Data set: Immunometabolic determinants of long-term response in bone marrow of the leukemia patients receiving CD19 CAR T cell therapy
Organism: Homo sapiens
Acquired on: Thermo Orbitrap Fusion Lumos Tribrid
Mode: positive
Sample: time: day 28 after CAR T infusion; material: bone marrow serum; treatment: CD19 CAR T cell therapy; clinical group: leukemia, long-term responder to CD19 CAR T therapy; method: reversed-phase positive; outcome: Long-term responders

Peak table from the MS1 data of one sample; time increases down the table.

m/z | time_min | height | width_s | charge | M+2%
559.3911 | 9.55 | 1.7e6 | 9 | - | -
531.8599 | 9.55 | 1.5e6 | 9 | 2 | -
767.5128 | 9.55 | 1.2e6 | 7 | - | -
808.0567 | 9.55 | 1.1e6 | 8 | - | -
647.9603 | 9.55 | 1.1e6 | 7 | - | -
533.3660 | 9.55 | 1.1e6 | 6 | - | -
622.7650 | 9.56 | 1.2e6 | 7 | 3 | -
1040.7301 | 9.56 | 1.2e6 | 8 | 1 | -
997.7070 | 9.56 | 1.1e6 | 8 | - | -
353.2686 | 9.56 | 8.6e5 | 5 | - | -
637.1061 | 9.56 | 8.3e5 | 8 | 3 | -
223.0639 | 9.57 | 1.0e6 | 2 | - | -
637.9424 | 9.58 | 2.2e6 | 7 | 2 | -
648.9333 | 9.58 | 1.8e6 | 8 | 2 | -
559.0569 | 9.58 | 1.6e6 | 9 | 1 | -
544.7160 | 9.58 | 1.4e6 | 8 | - | -
511.3841 | 9.58 | 1.0e6 | 5 | - | -
241.1984 | 9.59 | 5.2e6 | 53 | 1 | -
498.8559 | 9.59 | 3.6e6 | 7 | 2 | -
996.7035 | 9.59 | 2.4e6 | 7 | - | -
786.0435 | 9.59 | 1.9e6 | 7 | - | -
616.4308 | 9.59 | 1.5e6 | 8 | 2 | -
622.4300 | 9.59 | 1.2e6 | 6 | 1 | -
490.3423 | 9.59 | 1.1e6 | 10 | 2 | -
669.9735 | 9.59 | 1.0e6 | 9 | - | -
607.4169 | 9.59 | 8.2e5 | 13 | 2 | -
651.4430 | 9.59 | 8.1e5 | 7 | 2 | -
529.7060 | 9.60 | 2.8e6 | 6 | 3 | -
509.8468 | 9.60 | 2.2e6 | 6 | 1 | -
487.8337 | 9.60 | 2.1e6 | 7 | 2 | -
607.7552 | 9.60 | 1.8e6 | 4 | 3 | -
701.5047 | 9.60 | 1.2e6 | 6 | - | -
763.5276 | 9.61 | 3.7e6 | 6 | 2 | -
476.8428 | 9.61 | 3.6e6 | 8 | 2 | -
593.0796 | 9.61 | 2.0e6 | 8 | - | -
626.9204 | 9.61 | 1.5e6 | 9 | - | -
490.2804 | 9.61 | 1.0e6 | 4 | - | -
482.3607 | 9.62 | 3.1e6 | 15 | 1 | -
515.0306 | 9.62 | 2.5e6 | 6 | 3 | -
615.9292 | 9.62 | 2.4e6 | 7 | 1 | -
785.5419 | 9.62 | 2.2e6 | 8 | 1 | -
700.8138 | 9.62 | 8.3e5 | 4 | - | -
741.5162 | 9.63 | 6.0e6 | 7 | 2 | -
952.6776 | 9.63 | 3.8e6 | 7 | 1 | 17
723.4869 | 9.63 | 1.5e6 | 7 | 1 | -
631.7728 | 9.63 | 9.3e5 | 6 | 3 | -
536.3698 | 9.63 | 9.1e5 | 13 | - | -
593.9166 | 9.64 | 2.9e6 | 7 | 2 | -
578.4043 | 9.64 | 2.0e6 | 10 | 3 | -
604.9073 | 9.64 | 1.8e6 | 7 | 2 | -
627.4222 | 9.64 | 1.2e6 | 6 | - | -
593.7487 | 9.64 | 1.0e6 | 7 | - | -
733.0029 | 9.64 | 9.7e5 | 6 | - | -
721.9804 | 9.64 | 9.6e5 | 6 | 2 | -
858.5891 | 9.64 | 8.8e5 | 6 | - | -
676.4663 | 9.64 | 8.5e5 | 4 | - | -
486.8607 | 9.64 | 8.3e5 | 6 | - | -
140.9857 | 9.65 | 4.5e6 | 5 | - | -
325.2009 | 9.65 | 1.1e6 | 3 | - | -
585.4027 | 9.65 | 1.1e6 | 8 | - | -
665.4564 | 9.65 | 8.8e5 | 6 | - | -
571.9030 | 9.66 | 4.3e6 | 7 | - | -
115.9640 | 9.66 | 3.4e6 | 42 | - | -
113.9636 | 9.66 | 2.4e6 | 81 | - | -
223.1331 | 9.66 | 2.3e6 | 3 | - | -
265.1435 | 9.66 | 1.8e6 | 2 | - | -
710.9897 | 9.66 | 1.1e6 | 5 | 2 | -
743.0208 | 9.66 | 8.8e5 | 10 | - | -
484.3846 | 9.67 | 4.4e6 | 6 | 1 | -
454.8297 | 9.67 | 3.5e6 | 6 | 2 | -
178.2902 | 9.67 | 2.8e6 | 5 | - | -
454.3895 | 9.67 | 1.9e6 | 2 | - | -
147.0804 | 9.67 | 1.6e6 | 3 | - | -
154.9902 | 9.67 | 1.3e6 | 58 | - | -
671.1288 | 9.67 | 9.6e5 | 8 | - | -
755.5149 | 9.67 | 9.0e5 | 5 | - | -
685.8033 | 9.67 | 8.8e5 | 6 | - | -
446.3159 | 9.67 | 8.4e5 | 4 | - | -
627.9250 | 9.67 | 8.4e5 | 6 | - | -
489.3397 | 9.67 | 8.3e5 | 5 | - | -
733.5031 | 9.67 | 8.1e5 | 10 | - | -
582.8940 | 9.67 | 2.2e6 | 5 | 2 | -
465.8206 | 9.67 | 1.9e6 | 6 | 2 | -
688.9767 | 9.67 | 1.8e6 | 6 | 2 | -
680.4662 | 9.67 | 1.4e6 | 8 | 1 | -
679.4612 | 9.67 | 1.4e6 | 10 | - | -
836.5744 | 9.67 | 1.2e6 | 5 | 1 | -
657.4793 | 9.67 | 1.1e6 | 6 | 1 | -
563.3902 | 9.67 | 1.0e6 | 6 | 2 | -
695.1466 | 9.67 | 1.0e6 | 7 | - | -
549.0535 | 9.68 | 2.6e6 | 8 | 3 | -
560.8808 | 9.68 | 2.3e6 | 8 | 1 | -
572.4045 | 9.68 | 2.3e6 | 7 | - | -
563.7288 | 9.68 | 2.2e6 | 7 | 3 | -
815.0647 | 9.68 | 2.0e6 | 6 | - | -
593.4141 | 9.68 | 1.7e6 | 7 | - | -
642.1120 | 9.68 | 1.4e6 | 5 | - | -
656.7879 | 9.68 | 1.1e6 | 5 | 3 | -
433.3183 | 9.68 | 1.1e6 | 10 | - | -
699.9673 | 9.68 | 1.0e6 | 10 | - | -
